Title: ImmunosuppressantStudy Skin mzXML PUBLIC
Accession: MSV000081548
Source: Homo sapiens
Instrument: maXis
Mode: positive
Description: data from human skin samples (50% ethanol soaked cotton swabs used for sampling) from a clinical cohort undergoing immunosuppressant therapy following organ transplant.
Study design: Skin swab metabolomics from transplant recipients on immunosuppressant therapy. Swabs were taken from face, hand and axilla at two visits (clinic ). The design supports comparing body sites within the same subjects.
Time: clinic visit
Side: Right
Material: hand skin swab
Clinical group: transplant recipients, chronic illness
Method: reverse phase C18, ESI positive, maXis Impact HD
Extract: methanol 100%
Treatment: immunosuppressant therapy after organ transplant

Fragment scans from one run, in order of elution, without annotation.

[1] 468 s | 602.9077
449.3214: 9.2
419.2275: 5.4
313.3044: 5.4
312.2964: 38.0
311.2950: 100.0
263.1249: 6.3
165.0912: 8.7
133.0864: 13.5
97.0572: 5.2
95.0835: 5.4

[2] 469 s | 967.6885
967.6878: 100.0
965.6258: 2.0
964.7419: 1.5
963.7485: 1.6
549.3804: 1.4
376.2309: 1.0
231.1947: 1.6
227.2015: 1.2
173.1534: 2.6
117.0916: 1.1

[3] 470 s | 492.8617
491.3488: 21.0
427.3034: 34.6
371.2378: 27.6
369.2659: 39.9
298.3451: 19.8
271.3181: 19.3
270.3165: 100.0
255.1600: 20.6
173.1535: 21.0
171.1374: 21.8

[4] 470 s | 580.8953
578.4247: 9.6
537.3849: 9.1
354.3110: 10.1
313.3108: 12.3
312.2970: 20.5
311.2936: 100.0
291.1914: 9.9
223.1332: 9.9
163.0735: 13.8
133.0862: 13.8

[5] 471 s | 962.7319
962.7308: 47.8
959.6363: 9.9
521.3889: 10.7
289.2340: 11.2
231.1954: 24.2
173.1542: 100.0
159.1373: 8.5
133.0847: 8.4
117.0913: 22.4
115.1112: 25.4

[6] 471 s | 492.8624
491.3304: 29.1
371.2408: 20.3
367.8960: 15.4
353.1837: 16.2
311.2967: 16.2
271.3181: 16.2
270.3168: 100.0
243.1377: 21.2
151.0758: 16.2
147.1244: 15.4

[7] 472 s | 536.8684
534.3829: 8.1
421.2425: 6.6
312.2985: 17.1
311.2942: 100.0
279.1562: 4.9
265.1621: 4.9
256.2640: 5.7
223.1259: 5.9
125.0896: 5.3
89.0592: 5.7

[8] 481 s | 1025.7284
1025.7314: 100.0
1023.6744: 1.6
1022.7850: 2.8
1021.7798: 2.5
561.3850: 1.6
505.3495: 1.3
174.1551: 1.4
173.1537: 3.8
117.0891: 2.5
115.1123: 3.5

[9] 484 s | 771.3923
251.1322: 29.6
227.2025: 29.0
207.1046: 94.5
177.1133: 59.5
163.0805: 55.2
147.0471: 51.4
134.0906: 27.6
133.0871: 100.0
119.0534: 59.5
89.0589: 56.9

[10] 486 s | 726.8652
359.0291: 27.1
207.1043: 47.3
177.1100: 34.5
167.0539: 24.0
163.0796: 28.9
147.0484: 30.2
145.0663: 30.4
133.0857: 100.0
119.0518: 34.9
89.0600: 35.8

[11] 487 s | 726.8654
723.4928: 38.6
239.0941: 38.6
227.1272: 47.1
221.1405: 41.7
207.1050: 100.0
189.0896: 35.9
163.0786: 37.2
147.0458: 54.2
133.0852: 63.7
119.0558: 38.6

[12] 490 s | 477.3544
477.3550: 100.0
475.3337: 7.6
311.2851: 7.2
256.2716: 7.0
237.1694: 6.6
225.1832: 7.0
199.1051: 7.2
193.0901: 7.2
121.1061: 6.6
81.0714: 7.0

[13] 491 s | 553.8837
553.8827: 100.0
551.6262: 2.7
551.3912: 23.4
550.6288: 3.3
429.2827: 3.2
371.2327: 3.2
369.2628: 2.8
283.2623: 2.5
211.0903: 2.3
173.1528: 4.2

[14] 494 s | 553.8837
553.8843: 100.0
551.6287: 12.0
551.3915: 12.1
550.6260: 12.9
367.2929: 5.6
290.2003: 4.6
171.1417: 5.1
139.0757: 4.4
135.0818: 4.2
105.0699: 4.4

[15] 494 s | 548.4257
546.5966: 100.0
546.5184: 10.6
298.3469: 13.0
296.3306: 8.7
293.1773: 9.5
263.1285: 13.0
209.1106: 9.2
159.1156: 9.0
121.0973: 8.7
116.1030: 8.5

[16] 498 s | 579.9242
578.4113: 29.4
577.4083: 37.9
563.3716: 34.5
447.2915: 30.2
389.2561: 33.6
371.2432: 32.3
321.1733: 40.8
173.1525: 100.0
117.0933: 38.3
115.1124: 33.6

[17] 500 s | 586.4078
584.4111: 29.3
583.9073: 73.6
583.4050: 100.0
583.3240: 10.0
582.9042: 93.5
333.1693: 12.0
307.1918: 7.8
275.1633: 11.1
233.1118: 8.2
97.0648: 8.5

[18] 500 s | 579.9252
577.4080: 43.1
445.3152: 23.9
429.2863: 29.7
371.2415: 30.3
369.2602: 36.9
311.2195: 35.5
231.1940: 22.7
173.1544: 100.0
117.0913: 38.1
115.1114: 30.1

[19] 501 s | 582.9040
582.9040: 100.0
427.2991: 1.6
371.2406: 2.1
369.2601: 2.5
311.2200: 1.7
293.1760: 3.0
275.1632: 2.0
195.1014: 1.4
173.1553: 3.8
115.1104: 1.8

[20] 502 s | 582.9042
582.9044: 100.0
487.3213: 2.1
371.2409: 2.5
369.2659: 1.7
311.2171: 2.2
293.1757: 1.9
231.1957: 1.4
173.1539: 4.5
167.1065: 1.4
115.1108: 1.9

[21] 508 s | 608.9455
606.9573: 29.9
601.4242: 21.2
387.2734: 16.7
371.2348: 18.2
369.2592: 25.2
231.1954: 41.1
227.1987: 19.2
173.1549: 100.0
117.0921: 20.9
115.1120: 52.1

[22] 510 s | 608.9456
543.3849: 21.2
429.2813: 31.3
427.3046: 19.9
371.2407: 30.7
369.2613: 19.5
231.1965: 38.2
174.1585: 20.6
173.1548: 100.0
117.0914: 39.3
115.1115: 44.7

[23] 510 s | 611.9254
611.9253: 100.0
487.3228: 1.6
447.2894: 1.5
369.2606: 2.5
313.2010: 1.5
311.2187: 1.3
255.1532: 1.3
231.1942: 1.4
173.1532: 4.7
115.1117: 3.1

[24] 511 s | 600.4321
487.3237: 27.3
429.2828: 33.8
371.2382: 21.8
345.2048: 26.6
333.1664: 21.8
233.1762: 27.0
174.1560: 37.8
173.1536: 100.0
117.0916: 41.2
115.1120: 43.7

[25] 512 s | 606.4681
603.4203: 15.4
429.2835: 23.9
387.2750: 20.2
369.2621: 12.2
311.2199: 12.7
233.1745: 15.9
231.1959: 22.5
173.1541: 100.0
117.0904: 43.3
115.1118: 29.5

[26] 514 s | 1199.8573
1199.8564: 100.0
1197.9119: 3.5
1197.8633: 5.0
1195.9014: 3.8
1030.6300: 3.8
675.4663: 3.6
340.0155: 3.6
174.1547: 3.7
173.1545: 5.0
116.1172: 4.5

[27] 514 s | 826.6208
789.3665: 7.4
483.3641: 6.8
311.2927: 6.1
309.2809: 7.1
283.2629: 6.4
255.2324: 8.0
228.2043: 9.9
227.2001: 100.0
199.1701: 5.5
89.0581: 5.3

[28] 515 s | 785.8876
239.0964: 38.7
227.1988: 49.8
207.1049: 64.2
189.0951: 54.1
177.1112: 42.3
163.0790: 40.4
147.0467: 50.0
133.0866: 100.0
119.0534: 56.5
89.0587: 43.8

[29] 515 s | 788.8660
788.8654: 100.0
355.0721: 12.2
283.2592: 8.8
207.1051: 16.3
177.1140: 10.7
167.0533: 10.0
163.0766: 16.6
133.0844: 23.0
119.0512: 20.5
89.0588: 9.1

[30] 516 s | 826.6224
311.2938: 5.0
309.2745: 6.4
283.2609: 12.2
271.2261: 5.0
255.2297: 20.1
228.2046: 19.7
227.2005: 100.0
199.1665: 6.5
133.0856: 5.7
123.0754: 5.0

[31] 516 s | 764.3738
762.5242: 34.6
761.5209: 67.1
309.2803: 49.4
207.1051: 40.9
177.1132: 38.8
163.0785: 51.1
147.0490: 48.5
133.0852: 100.0
119.0521: 96.6
89.0600: 62.0

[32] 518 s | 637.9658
636.4534: 21.0
635.4527: 25.6
543.3854: 19.9
429.2808: 22.9
371.2400: 23.0
369.2611: 18.1
231.1941: 29.6
173.1533: 100.0
117.0920: 21.6
115.1118: 43.7

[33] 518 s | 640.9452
640.9453: 100.0
429.2808: 1.6
371.2377: 2.5
369.2640: 2.0
313.2008: 1.4
311.2227: 1.5
231.1953: 2.1
173.1537: 3.0
117.0917: 1.5
115.1120: 3.8

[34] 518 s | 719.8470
717.4916: 95.3
561.4131: 93.6
433.2213: 82.5
251.1325: 60.8
175.1333: 53.2
173.1524: 90.6
167.0541: 71.9
147.0500: 64.3
133.0876: 72.5
119.0524: 100.0

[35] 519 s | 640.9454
640.9456: 100.0
445.3086: 1.3
429.2841: 1.3
427.3033: 0.9
371.2410: 2.1
311.2204: 1.1
255.1575: 0.8
231.1971: 1.1
173.1545: 4.1
115.1113: 0.9

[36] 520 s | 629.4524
445.3140: 18.0
429.2820: 26.2
427.3026: 31.0
369.2621: 28.2
311.2193: 35.0
231.1976: 28.6
175.1333: 25.1
173.1540: 100.0
117.0912: 45.2
115.1108: 37.4

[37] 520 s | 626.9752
503.3544: 20.1
487.3270: 19.5
371.2413: 24.2
369.2619: 21.5
311.2206: 23.2
291.2223: 27.2
233.1731: 20.7
173.1549: 100.0
117.0922: 43.9
115.1112: 74.8

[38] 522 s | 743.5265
743.5254: 100.0
741.4908: 5.7
722.0861: 3.9
499.3741: 3.9
489.2821: 4.2
469.3475: 4.0
433.2835: 4.8
283.2693: 4.8
255.2372: 5.6
233.1148: 5.5

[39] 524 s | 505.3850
505.3860: 100.0
503.3460: 3.9
503.2964: 3.2
254.2636: 4.9
227.1999: 7.4
199.1689: 14.9
173.0767: 3.4
161.0984: 3.1
153.0483: 3.2
125.0962: 3.3

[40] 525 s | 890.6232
890.6228: 100.0
888.6367: 7.4
887.6058: 12.3
310.2800: 12.3
309.2769: 31.2
283.2624: 8.8
228.2069: 7.2
227.2002: 10.6
177.1064: 6.5
117.0924: 7.7

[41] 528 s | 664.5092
661.4660: 23.2
429.2825: 25.5
371.2406: 19.7
369.2629: 26.9
233.1761: 22.5
231.1964: 40.3
175.1344: 16.4
173.1541: 100.0
117.0909: 29.8
115.1120: 44.6

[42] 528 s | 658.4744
445.3105: 20.1
429.2803: 26.1
371.2377: 26.5
311.2185: 22.8
231.1962: 28.6
175.1328: 27.9
174.1572: 29.5
173.1533: 100.0
117.0910: 70.1
115.1119: 51.4

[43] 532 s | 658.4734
429.2846: 31.5
411.3641: 56.6
402.2318: 47.4
401.2304: 98.9
371.2392: 38.0
231.1985: 22.4
173.1532: 100.0
133.0860: 22.9
117.0922: 27.2
115.1131: 55.8

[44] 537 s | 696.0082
487.3245: 12.9
429.2805: 18.1
371.2393: 15.6
309.2789: 12.8
233.1759: 18.7
231.1958: 26.3
174.1570: 16.2
173.1538: 100.0
117.0910: 25.1
115.1115: 37.1

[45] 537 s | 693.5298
429.2827: 16.0
371.2404: 15.9
369.2619: 19.3
309.2785: 17.7
233.1757: 20.8
231.1956: 37.9
175.1337: 15.7
173.1540: 100.0
117.0908: 24.0
115.1118: 34.2

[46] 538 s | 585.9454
583.4527: 100.0
583.3846: 33.7
569.3398: 13.4
330.2284: 17.8
329.2099: 43.6
301.1445: 13.4
255.2313: 13.1
177.1145: 17.6
133.0853: 19.1
125.0995: 15.3

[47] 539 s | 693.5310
429.2845: 18.3
387.2729: 16.9
371.2415: 16.6
233.1749: 18.5
231.1955: 38.1
175.1349: 14.9
174.1569: 12.1
173.1540: 100.0
117.0914: 28.7
115.1116: 33.8

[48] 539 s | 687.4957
687.4978: 21.6
685.4856: 25.5
684.9749: 31.8
684.4742: 29.0
429.2660: 40.3
311.2216: 18.5
231.1974: 24.6
173.1535: 100.0
117.0909: 22.5
115.1121: 45.2

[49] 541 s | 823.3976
309.2791: 43.7
251.1310: 61.3
207.1047: 56.1
189.0957: 34.2
177.1122: 53.5
163.0779: 74.0
147.0477: 34.9
133.0853: 100.0
119.0516: 52.6
89.0594: 36.9

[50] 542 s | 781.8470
781.8456: 100.0
779.5153: 7.5
239.0933: 7.7
207.1053: 11.2
168.0560: 6.5
163.0786: 7.8
147.0476: 12.1
133.0873: 12.8
119.0532: 10.6
89.0595: 9.0

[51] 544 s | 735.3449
733.5268: 35.3
251.1300: 43.7
239.0952: 49.6
207.1059: 68.2
189.0955: 44.3
167.0539: 41.7
147.0475: 100.0
133.0860: 50.7
119.0533: 66.5
89.0605: 62.4

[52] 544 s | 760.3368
760.3353: 100.0
758.5248: 23.7
757.6045: 22.8
757.5173: 31.2
727.5026: 16.1
643.4302: 21.0
429.2617: 15.4
307.2568: 16.5
133.0885: 28.0
89.0620: 14.3

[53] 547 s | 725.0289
429.2832: 18.6
371.2424: 18.8
369.2595: 21.4
233.1756: 16.8
231.1957: 47.9
214.1546: 18.1
174.1569: 14.3
173.1542: 100.0
117.0906: 31.7
115.1120: 37.7

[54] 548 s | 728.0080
728.0082: 100.0
725.1718: 1.9
724.8348: 1.3
429.2817: 1.9
371.2390: 1.8
369.2621: 1.6
231.1962: 2.5
173.1542: 5.6
117.0905: 1.3
115.1116: 2.5

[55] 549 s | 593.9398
591.4578: 39.9
385.2527: 29.4
377.2154: 40.2
375.1955: 29.1
333.1886: 100.0
310.3133: 36.5
289.1630: 72.0
199.1698: 39.2
177.1149: 55.4
89.0579: 28.7

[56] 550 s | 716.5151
713.5397: 16.3
645.4432: 24.5
487.3253: 15.2
429.2790: 18.1
311.2174: 15.5
231.1955: 34.3
174.1566: 15.3
173.1539: 100.0
117.0905: 30.8
115.1098: 23.9

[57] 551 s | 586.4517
586.4469: 21.4
331.1880: 20.1
311.2595: 18.4
305.1720: 94.9
302.1795: 16.0
301.1764: 100.0
283.2637: 16.8
277.1388: 20.6
275.1253: 16.3
209.1199: 17.9

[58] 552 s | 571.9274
413.3680: 6.0
412.3669: 30.6
411.3621: 100.0
378.2234: 3.5
377.2155: 5.5
289.1706: 3.5
262.1504: 8.0
261.1462: 48.1
133.0865: 3.7
87.0435: 3.4

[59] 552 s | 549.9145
547.5997: 45.6
547.4363: 25.3
546.5995: 37.8
419.2281: 23.5
377.2151: 43.6
333.1894: 100.0
298.3489: 36.7
289.1628: 45.6
235.1314: 31.9
133.0861: 52.0

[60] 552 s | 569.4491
412.3645: 24.9
411.4513: 4.4
411.3628: 100.0
261.1473: 16.2
157.1022: 4.3
151.0744: 6.2
133.0886: 4.9
121.0999: 5.3
109.1013: 5.0
109.0658: 5.1

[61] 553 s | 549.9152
547.5986: 93.5
546.5960: 52.3
377.2179: 75.2
333.1879: 100.0
298.3475: 59.5
289.1613: 48.1
235.1316: 51.6
199.1698: 74.5
177.1138: 30.7
133.0858: 44.4

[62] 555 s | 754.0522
369.2627: 23.6
311.2947: 16.1
233.1732: 28.2
231.1959: 48.0
227.2027: 45.2
177.1122: 23.1
174.1577: 25.7
173.1542: 100.0
117.0922: 27.8
115.1110: 34.3

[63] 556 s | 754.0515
429.2857: 17.3
371.2416: 19.5
233.1751: 18.2
231.1958: 40.3
227.2007: 28.3
175.1328: 16.3
174.1596: 15.4
173.1541: 100.0
117.0911: 38.2
115.1120: 47.6

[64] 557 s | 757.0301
757.0295: 100.0
487.3210: 1.1
429.2818: 1.5
371.2403: 1.6
231.1974: 2.9
214.1559: 1.7
185.1350: 1.5
173.1536: 6.1
117.0924: 1.5
115.1120: 2.1

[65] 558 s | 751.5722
749.5344: 11.7
429.2824: 16.1
311.2170: 11.6
233.1742: 25.4
231.1957: 33.3
175.1321: 16.5
174.1586: 14.3
173.1543: 100.0
117.0904: 25.0
115.1118: 46.5

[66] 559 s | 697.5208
697.5218: 100.0
309.2800: 1.5
257.2381: 0.9
256.2344: 1.6
255.2320: 2.2
228.2052: 1.3
227.1989: 1.4
177.1102: 1.0
144.0767: 0.9
133.0893: 1.6

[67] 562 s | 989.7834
989.7821: 100.0
987.7009: 3.8
986.7011: 2.9
311.2968: 2.1
309.2775: 6.6
233.1210: 3.0
207.1051: 2.6
177.1131: 4.1
163.0786: 3.0
133.0875: 5.5

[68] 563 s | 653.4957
653.4963: 100.0
651.9465: 1.1
651.6976: 2.0
651.4554: 1.6
583.3911: 1.0
525.3740: 1.3
369.2365: 1.0
257.2409: 0.9
255.2367: 1.0
133.0883: 0.9

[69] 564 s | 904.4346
309.2785: 60.8
251.1301: 30.8
239.0959: 30.6
207.1054: 54.2
189.0933: 33.6
163.0791: 48.6
147.0472: 48.2
133.0862: 100.0
119.0527: 52.9
89.0596: 48.2

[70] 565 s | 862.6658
862.6661: 100.0
860.9234: 2.8
858.7126: 3.0
309.2798: 6.5
251.1328: 3.1
207.1054: 3.6
177.1132: 5.7
147.0465: 4.1
133.0862: 8.8
119.0528: 3.0

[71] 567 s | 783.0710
445.3119: 17.7
429.2821: 23.0
371.2393: 17.2
311.2195: 15.9
233.1748: 18.7
231.1964: 38.7
175.1331: 25.4
173.1541: 100.0
117.0909: 27.9
115.1120: 37.7

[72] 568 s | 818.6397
818.6404: 100.0
814.6904: 1.5
786.0475: 1.9
785.5516: 2.3
309.2794: 5.6
285.2809: 1.6
207.1034: 2.1
163.0790: 2.3
133.0863: 3.0
119.0513: 1.8

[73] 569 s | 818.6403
818.6433: 100.0
816.5919: 8.1
786.0536: 9.7
785.5463: 9.2
310.2834: 6.7
309.2787: 21.0
285.2780: 5.4
227.2030: 9.6
226.9514: 5.6
117.0897: 6.2

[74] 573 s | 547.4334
547.4354: 18.5
545.4963: 4.6
501.3996: 4.4
299.3489: 3.4
298.3494: 8.1
296.3326: 3.6
264.1646: 14.9
263.1624: 100.0
217.1203: 2.9
113.0971: 2.3

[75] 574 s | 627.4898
625.4996: 100.0
471.3829: 28.4
377.2150: 15.5
348.2257: 9.3
347.2193: 19.3
343.1964: 10.9
317.1747: 10.7
315.1923: 8.6
289.1664: 10.6
177.1120: 8.3

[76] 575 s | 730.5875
730.5876: 100.0
727.5080: 1.5
417.2228: 1.7
283.2649: 2.5

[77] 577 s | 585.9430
583.4917: 100.0
421.2376: 40.4
377.2150: 38.5
375.2032: 27.8
333.1892: 31.1
289.1590: 38.9
193.1214: 44.1
175.1108: 25.9
133.0882: 22.6
89.0586: 41.5

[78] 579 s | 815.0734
815.0739: 100.0
429.2832: 3.0
309.2807: 8.4
283.2625: 2.0
231.1974: 4.4
214.1553: 2.6
174.1567: 2.3
173.1548: 10.6
117.0915: 3.5
115.1119: 5.9

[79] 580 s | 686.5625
686.5633: 100.0
684.5472: 3.4
683.5368: 3.3
431.2814: 6.9
403.2433: 4.6
401.2307: 3.5
399.2180: 3.5
377.2265: 3.8
361.2338: 4.3
283.2625: 8.4

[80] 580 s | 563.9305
561.4547: 28.1
561.3243: 50.6
399.2686: 29.3
377.2164: 100.0
333.1909: 54.0
289.1584: 60.1
263.1600: 34.2
257.2493: 35.7
177.1130: 30.8
89.0593: 41.1

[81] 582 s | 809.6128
485.3452: 16.4
369.2602: 17.6
347.2798: 24.0
309.2823: 18.3
283.2630: 15.3
231.1955: 56.6
174.1577: 18.5
173.1539: 100.0
117.0902: 36.6
115.1116: 48.9

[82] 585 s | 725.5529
725.5540: 100.0
722.5537: 6.7
705.8224: 6.4
705.4795: 5.5
417.2186: 5.6
401.2274: 6.4
283.2672: 9.6
177.1127: 5.0
147.0460: 5.2
133.0863: 7.3

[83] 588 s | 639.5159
639.5170: 100.0
637.4985: 6.2
636.9259: 2.2
327.1964: 2.2
315.1608: 2.5
309.2764: 3.2
283.2653: 6.6
257.2359: 2.2
255.2306: 2.1
253.2182: 2.5

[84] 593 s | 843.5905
843.5886: 100.0
841.9068: 4.6
841.5936: 5.4
371.2401: 6.1
311.2929: 4.9
309.2786: 7.0
283.2625: 8.1
231.1960: 3.8
173.1550: 6.3
115.1117: 6.5

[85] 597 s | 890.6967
890.6980: 100.0
869.5784: 4.2
856.8391: 4.0
856.3640: 3.7
855.8723: 4.7
311.2969: 4.8
309.2744: 10.8
232.1299: 3.7
226.9462: 3.7
216.9210: 3.7
